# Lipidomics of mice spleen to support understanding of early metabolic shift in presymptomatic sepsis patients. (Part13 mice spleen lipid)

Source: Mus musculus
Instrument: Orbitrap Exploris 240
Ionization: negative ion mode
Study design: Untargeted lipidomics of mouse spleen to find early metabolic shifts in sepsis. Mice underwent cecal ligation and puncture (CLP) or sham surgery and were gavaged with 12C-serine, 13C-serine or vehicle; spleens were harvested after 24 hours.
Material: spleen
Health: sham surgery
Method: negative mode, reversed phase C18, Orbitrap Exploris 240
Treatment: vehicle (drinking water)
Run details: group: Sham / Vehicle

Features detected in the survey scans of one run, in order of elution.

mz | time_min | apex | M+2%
221.842 | 1.30 | 4.3e5 | -
616.362 | 1.30 | 3.0e5 | -
255.822 | 1.30 | 1.7e5 | -
204.974 | 1.32 | 1.8e5 | -
225.897 | 1.32 | 1.3e5 | -
256.955 | 1.33 | 7.9e5 | -
567.349 | 1.33 | 3.8e5 | -
489.259 | 1.33 | 2.8e5 | -
255.233 | 1.33 | 1.5e5 | -
562.012 | 1.34 | 1.1e6 | 27
587.960 | 1.34 | 1.1e6 | 76
417.135 | 1.34 | 1.1e6 | -
499.072 | 1.34 | 6.1e5 | 50
426.031 | 1.34 | 5.2e5 | 72
436.059 | 1.34 | 5.0e5 | 36
463.095 | 1.34 | 4.5e5 | -
597.989 | 1.34 | 3.6e5 | 50
591.955 | 1.34 | 3.2e5 | -
480.309 | 1.34 | 3.0e5 | -
818.179 | 1.34 | 2.1e5 | -
544.997 | 1.34 | 1.8e5 | -
210.950 | 1.35 | 9.2e5 | -
579.063 | 1.35 | 7.1e5 | -
563.069 | 1.35 | 5.4e5 | 30
608.318 | 1.35 | 4.7e5 | -
670.288 | 1.35 | 4.3e5 | -
221.025 | 1.35 | 4.0e5 | -
581.996 | 1.35 | 3.4e5 | -
341.049 | 1.35 | 3.2e5 | -
555.978 | 1.35 | 3.2e5 | -
446.088 | 1.35 | 2.2e5 | -
571.971 | 1.35 | 2.2e5 | 71
738.275 | 1.35 | 2.2e5 | -
551.070 | 1.35 | 2.0e5 | -
904.110 | 1.35 | 1.8e5 | 70
530.024 | 1.35 | 1.8e5 | -
592.021 | 1.35 | 1.7e5 | -
526.091 | 1.35 | 1.6e5 | -
742.181 | 1.35 | 1.6e5 | -
549.988 | 1.35 | 1.3e5 | -
829.113 | 1.35 | 1.3e5 | -
828.112 | 1.35 | 1.3e5 | -
299.002 | 1.36 | 2.8e5 | -
515.956 | 1.36 | 2.6e5 | -
592.292 | 1.36 | 1.4e5 | -
528.309 | 1.37 | 6.7e5 | 23
298.047 | 1.37 | 3.3e5 | -
493.242 | 1.37 | 3.3e5 | -
493.133 | 1.37 | 1.7e5 | -
581.958 | 1.38 | 1.0e6 | 60
591.986 | 1.38 | 5.1e5 | -
571.929 | 1.38 | 3.1e5 | -
573.926 | 1.38 | 2.9e5 | -
549.016 | 1.38 | 2.0e5 | -
593.985 | 1.38 | 1.5e5 | -
447.064 | 1.40 | 5.5e5 | -
225.008 | 1.40 | 4.5e5 | -
902.132 | 1.40 | 4.4e5 | -
299.043 | 1.40 | 2.7e5 | -
688.039 | 1.40 | 2.2e5 | -
642.014 | 1.40 | 1.4e5 | -
281.249 | 1.40 | 1.3e5 | -
656.021 | 1.41 | 8.0e5 | 35
619.016 | 1.41 | 5.0e5 | 30
604.043 | 1.41 | 4.1e5 | -
974.155 | 1.41 | 3.5e5 | -
448.064 | 1.41 | 3.1e5 | -
572.384 | 1.41 | 3.0e5 | -
544.038 | 1.41 | 2.9e5 | -
591.977 | 1.41 | 2.5e5 | -
663.997 | 1.41 | 2.4e5 | 71
641.377 | 1.41 | 2.3e5 | -
703.347 | 1.41 | 2.3e5 | -
561.040 | 1.41 | 1.6e5 | -
201.071 | 1.41 | 1.6e5 | -
227.492 | 1.41 | 1.5e5 | -
733.047 | 1.41 | 1.4e5 | -
645.992 | 1.42 | 1.0e6 | 70
240.059 | 1.42 | 1.0e6 | -
224.027 | 1.42 | 9.5e5 | -
225.025 | 1.42 | 9.0e5 | -
241.056 | 1.42 | 8.9e5 | -
627.067 | 1.42 | 8.7e5 | 31
509.100 | 1.42 | 7.5e5 | -
203.087 | 1.42 | 7.4e5 | -
621.091 | 1.42 | 7.4e5 | 36
497.092 | 1.42 | 7.2e5 | 58
590.041 | 1.42 | 4.2e5 | -
487.112 | 1.42 | 4.0e5 | -
1440.270 | 1.42 | 4.0e5 | -
975.156 | 1.42 | 3.9e5 | -
674.026 | 1.42 | 3.7e5 | 34
203.074 | 1.42 | 3.1e5 | -
507.121 | 1.42 | 2.9e5 | -
620.093 | 1.42 | 2.9e5 | -
488.113 | 1.42 | 2.2e5 | -
533.118 | 1.42 | 2.2e5 | -
1438.273 | 1.42 | 2.1e5 | -
445.085 | 1.42 | 1.9e5 | -
545.039 | 1.42 | 1.8e5 | -
551.012 | 1.42 | 1.7e5 | -
508.122 | 1.42 | 1.7e5 | -
1020.159 | 1.42 | 1.5e5 | -
613.000 | 1.42 | 1.4e5 | -
623.955 | 1.44 | 6.0e5 | 53
621.957 | 1.44 | 5.3e5 | -
645.073 | 1.44 | 4.6e5 | 29
549.090 | 1.44 | 4.5e5 | 109
593.097 | 1.44 | 3.7e5 | 37
581.058 | 1.44 | 2.6e5 | -
629.989 | 1.44 | 2.2e5 | 70
640.017 | 1.44 | 2.0e5 | -
1036.132 | 1.44 | 1.9e5 | -
1010.130 | 1.44 | 1.7e5 | -
594.014 | 1.45 | 8.2e5 | -
556.304 | 1.45 | 6.1e5 | -
608.988 | 1.45 | 5.3e5 | 79
583.985 | 1.45 | 4.2e5 | -
623.028 | 1.45 | 2.1e5 | -
485.338 | 1.48 | 7.1e5 | -
524.299 | 1.49 | 3.1e5 | -
677.981 | 1.49 | 3.0e5 | -
462.080 | 1.51 | 8.2e5 | 93
591.987 | 1.51 | 4.5e5 | 33
447.064 | 1.51 | 3.5e5 | 23
225.008 | 1.51 | 3.5e5 | -
417.207 | 1.51 | 2.6e5 | -
466.074 | 1.51 | 2.5e5 | -
436.132 | 1.51 | 1.5e5 | -
430.097 | 1.51 | 1.5e5 | -
346.018 | 1.51 | 1.4e5 | -
563.033 | 1.52 | 9.0e5 | 25
581.958 | 1.52 | 6.6e5 | 55
637.052 | 1.52 | 2.5e5 | 23
592.362 | 1.52 | 1.4e5 | -
655.977 | 1.52 | 1.3e5 | 69
571.929 | 1.53 | 2.1e5 | 87
653.086 | 1.53 | 1.5e5 | -
609.059 | 1.54 | 2.7e5 | 39
627.982 | 1.54 | 2.1e5 | 73
663.958 | 1.57 | 2.6e5 | 105
449.043 | 1.57 | 1.9e5 | 25
655.061 | 1.58 | 6.4e5 | 38
673.987 | 1.58 | 3.2e5 | 71
684.015 | 1.58 | 1.5e5 | 38
502.136 | 1.59 | 2.7e5 | 55
436.283 | 1.61 | 1.0e6 | 4
255.822 | 1.64 | 1.6e5 | -
219.175 | 1.66 | 3.5e5 | -
681.096 | 1.66 | 1.3e5 | 48
655.976 | 1.67 | 1.4e5 | 65
683.057 | 1.68 | 7.3e5 | 39
567.088 | 1.68 | 3.9e5 | -
691.953 | 1.68 | 3.7e5 | 94
701.982 | 1.68 | 2.5e5 | 57
568.088 | 1.68 | 2.3e5 | 23
695.948 | 1.68 | 1.4e5 | -
683.922 | 1.68 | 1.3e5 | 47
521.082 | 1.68 | 1.3e5 | 38
232.764 | 1.69 | 1.6e5 | -
462.299 | 1.70 | 6.1e5 | 5
637.053 | 1.71 | 2.3e5 | -
547.092 | 1.71 | 1.4e5 | 31
533.041 | 1.72 | 1.5e5 | -
209.834 | 1.74 | 1.4e5 | -
205.840 | 1.76 | 3.6e5 | -
596.009 | 1.79 | 6.1e5 | -
606.038 | 1.79 | 2.5e5 | -
599.008 | 1.79 | 1.5e5 | 17
229.920 | 1.79 | 1.4e5 | -
481.969 | 1.80 | 8.9e5 | 75
502.027 | 1.80 | 8.8e5 | 17
445.078 | 1.80 | 5.0e5 | 18
440.027 | 1.80 | 2.4e5 | 16
541.980 | 1.80 | 2.4e5 | 60
506.050 | 1.80 | 2.0e5 | 45
523.056 | 1.80 | 1.7e5 | -
516.079 | 1.80 | 1.6e5 | -
487.125 | 1.80 | 1.3e5 | -
440.119 | 1.80 | 1.3e5 | 71
552.009 | 1.80 | 1.3e5 | -
473.937 | 1.80 | 1.3e5 | 43
367.185 | 1.81 | 2.0e5 | -
485.963 | 1.81 | 1.9e5 | -
607.077 | 1.82 | 6.1e5 | 33
626.002 | 1.82 | 5.3e5 | 65
563.069 | 1.82 | 3.6e5 | 30
636.031 | 1.82 | 2.4e5 | 30
581.994 | 1.82 | 2.3e5 | 62
447.062 | 1.82 | 1.9e5 | 28
655.060 | 1.82 | 1.3e5 | 48
207.837 | 1.87 | 3.7e5 | -
637.052 | 1.88 | 3.8e5 | -
655.977 | 1.88 | 3.4e5 | 60
639.051 | 1.88 | 1.5e5 | -
215.868 | 1.89 | 2.8e5 | -
217.866 | 1.89 | 1.9e5 | -
666.006 | 1.89 | 1.5e5 | 37
341.049 | 1.90 | 3.2e5 | -
257.819 | 1.90 | 1.7e5 | -
